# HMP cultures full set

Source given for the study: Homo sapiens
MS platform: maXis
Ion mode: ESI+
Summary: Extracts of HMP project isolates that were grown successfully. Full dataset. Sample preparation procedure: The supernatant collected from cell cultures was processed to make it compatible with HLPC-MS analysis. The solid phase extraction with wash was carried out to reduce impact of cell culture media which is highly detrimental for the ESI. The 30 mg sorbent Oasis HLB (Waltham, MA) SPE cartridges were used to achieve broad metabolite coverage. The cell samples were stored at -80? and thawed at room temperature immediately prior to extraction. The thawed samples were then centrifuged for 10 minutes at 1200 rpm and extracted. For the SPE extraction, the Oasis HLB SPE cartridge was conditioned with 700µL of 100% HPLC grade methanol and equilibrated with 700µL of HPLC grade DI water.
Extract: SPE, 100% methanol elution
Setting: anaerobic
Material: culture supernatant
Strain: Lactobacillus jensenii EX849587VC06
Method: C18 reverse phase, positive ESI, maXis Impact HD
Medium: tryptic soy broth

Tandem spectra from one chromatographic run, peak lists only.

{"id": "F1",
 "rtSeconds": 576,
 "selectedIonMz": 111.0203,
 "mz": [78.9982, 88.0049, 89.0019, 89.9986, 92.0021, 94.0304, 97.0094, 98.0034, 99.0126, 100.0123, 101.0076, 102.9550, 106.0137, 107.0111, 109.0172],
 "h": [56, 82, 37, 11, 10, 14, 100, 7, 11, 13, 10, 10, 38, 22, 35]}

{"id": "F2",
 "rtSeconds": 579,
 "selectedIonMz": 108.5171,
 "mz": [78.9997, 80.0498, 83.0617, 87.0052, 88.0782, 97.0061],
 "h": [96, 68, 100, 96, 82, 75]}

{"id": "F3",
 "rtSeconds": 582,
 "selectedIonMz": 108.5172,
 "mz": [83.0603, 84.6871],
 "h": [100, 57]}

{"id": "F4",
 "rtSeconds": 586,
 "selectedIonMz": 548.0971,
 "mz": [76.9350, 91.0578, 109.0643, 147.0699, 149.0430, 150.0460, 167.0562, 215.9966, 223.0612, 237.9841, 239.1083, 241.0864, 249.9835, 273.9986, 299.0640, 299.3017, 317.1722, 396.9151, 414.9708, 422.0489, 472.5307, 495.8759, 511.8934, 524.8988, 529.0009, 545.3692, 546.3645, 546.5005],
 "h": [12, 70, 10, 12, 84, 17, 100, 16, 11, 17, 10, 11, 10, 9, 10, 11, 10, 11, 13, 11, 14, 13, 11, 10, 22, 56, 16, 12]}

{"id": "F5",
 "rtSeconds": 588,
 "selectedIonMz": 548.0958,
 "mz": [82.9221, 91.0569, 116.9637, 149.0437, 166.9929, 167.0534, 198.8654, 237.0926, 239.0946, 240.0993, 296.9490, 324.9819, 330.9687, 358.0551, 391.0456, 452.9449, 457.0048, 457.9053, 468.0325, 480.9952, 526.9863, 538.1296, 544.9077, 545.3564, 545.4135, 546.3659, 546.4047, 546.5234],
 "h": [10, 85, 13, 65, 19, 100, 13, 11, 30, 40, 11, 21, 11, 11, 13, 12, 11, 11, 12, 14, 11, 15, 11, 12, 11, 22, 15, 12]}

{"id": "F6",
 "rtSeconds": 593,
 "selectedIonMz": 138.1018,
 "mz": [80.9481, 82.0424, 97.0769, 99.0759, 123.0594, 128.9829, 138.1039],
 "h": [8, 12, 5, 7, 14, 9, 100]}

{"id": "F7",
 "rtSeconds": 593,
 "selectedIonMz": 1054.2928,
 "mz": [147.0655, 149.0455, 167.0536, 207.0360, 221.0820, 225.0426, 227.0408, 239.0952, 240.0934, 267.0004, 281.0531, 285.0075, 299.0615, 300.0602, 344.9751, 355.0709, 356.0701, 357.0699, 359.0280, 360.0270, 369.1205, 415.0370, 429.0907, 430.0868, 503.1087, 504.1125, 1038.2657, 1054.2939],
 "h": [25, 35, 18, 14, 31, 54, 19, 72, 24, 28, 37, 16, 78, 22, 11, 100, 23, 19, 44, 14, 12, 13, 36, 18, 39, 25, 10, 15]}

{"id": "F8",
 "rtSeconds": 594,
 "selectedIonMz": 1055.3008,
 "mz": [147.0668, 149.0430, 167.0542, 207.0305, 221.0863, 225.0458, 239.0961, 266.9973, 281.0524, 285.0094, 295.1028, 299.0629, 301.0577, 344.9793, 355.0701, 356.0673, 357.0667, 359.0290, 369.1227, 373.0832, 415.0380, 429.0873, 430.0922, 431.0876, 503.1086, 504.1166, 505.1031, 1055.2990],
 "h": [25, 18, 18, 14, 32, 32, 51, 12, 32, 18, 21, 69, 18, 13, 100, 40, 21, 21, 19, 17, 15, 54, 29, 21, 43, 13, 20, 24]}

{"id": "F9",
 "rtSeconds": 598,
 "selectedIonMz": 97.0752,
 "mz": [96.0543, 97.0103, 97.0742],
 "h": [11, 6, 100]}

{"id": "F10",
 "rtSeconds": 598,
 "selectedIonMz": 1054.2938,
 "mz": [147.0646, 149.0440, 167.0544, 209.0329, 221.0845, 225.0435, 239.0957, 240.0924, 281.0517, 282.0523, 283.0468, 285.0052, 295.1017, 299.0577, 300.0618, 342.9975, 344.9745, 355.0677, 356.0704, 357.0717, 359.0277, 369.1219, 415.0329, 419.0042, 429.0903, 430.0978, 503.1046, 799.1871],
 "h": [36, 49, 31, 13, 46, 50, 65, 21, 29, 21, 13, 17, 16, 92, 32, 14, 29, 100, 28, 26, 46, 16, 22, 14, 34, 19, 21, 13]}

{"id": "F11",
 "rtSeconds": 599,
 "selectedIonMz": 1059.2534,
 "mz": [147.0677, 149.0439, 167.0580, 207.0340, 221.0838, 225.0404, 239.0927, 240.1068, 241.0904, 281.0385, 283.0330, 285.0089, 286.0076, 299.0633, 300.0689, 301.0534, 341.0183, 355.0769, 356.0667, 357.0744, 359.0285, 361.0233, 408.9424, 431.0889, 503.1086, 504.1143, 530.8560, 1059.2546],
 "h": [7, 22, 10, 7, 14, 11, 16, 6, 11, 9, 7, 8, 6, 20, 9, 9, 6, 17, 8, 7, 10, 9, 10, 9, 15, 8, 8, 100]}

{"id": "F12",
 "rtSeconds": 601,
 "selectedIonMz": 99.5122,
 "mz": [77.9981, 78.9982, 79.9964, 83.9974, 87.0038, 88.0040, 89.0022, 90.9463, 96.0088, 97.0092, 98.0070],
 "h": [4, 13, 3, 5, 44, 59, 12, 4, 21, 100, 35]}

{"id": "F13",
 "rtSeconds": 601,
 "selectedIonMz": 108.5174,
 "mz": [77.0008, 77.9995, 82.9964, 86.0059, 87.0039, 88.0058, 95.0108, 96.0095, 98.0134, 99.9470],
 "h": [4, 12, 4, 10, 100, 4, 5, 49, 4, 4]}
